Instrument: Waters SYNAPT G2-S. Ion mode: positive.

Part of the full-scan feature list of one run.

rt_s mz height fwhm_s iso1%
8 237.1476 1.2e3 8 -
8 139.0410 9.2e2 9 -
9 149.0594 1.1e3 9 -
10 471.2183 1.5e3 8 -
10 417.2040 1.4e3 9 -
10 337.2068 1.3e3 9 -
13 161.0814 1.4e3 8 -
13 267.1598 1.2e3 10 -
13 668.6179 1.1e3 7 -
14 429.0873 9.9e2 5 -
15 675.5148 1.6e3 8 -
15 495.2433 1.1e3 10 -
15 152.0813 1.1e3 8 -
15 359.2390 1.1e3 7 -
16 246.9782 1.4e3 11 -
16 328.0800 1.1e3 4 -
17 598.0866 2.0e3 11 -
17 149.1323 1.7e3 7 -
17 272.8777 1.4e3 5 -
17 302.8915 1.2e3 7 -
17 258.9421 1.1e3 10 -
22 307.0954 8.1e3 7 -
23 797.3956 2.7e4 17 -
23 798.6729 1.0e4 4 177
24 437.1916 9.0e4 12 29
24 859.2655 8.2e4 20 59
24 831.2594 5.7e4 19 52
24 453.1656 2.2e4 13 29
24 188.0002 2.1e4 12 -
24 798.8583 1.6e4 10 -
24 685.2878 1.6e4 13 -
24 285.2414 1.5e4 12 -
24 799.0815 1.4e4 14 48
24 798.7724 1.3e4 8 68
24 798.4220 1.2e4 13 -
24 285.2777 1.1e4 12 -
24 800.0459 1.1e4 8 -
24 223.0482 1.0e4 14 -
24 675.2584 9.9e3 13 47
24 797.8823 9.8e3 13 152
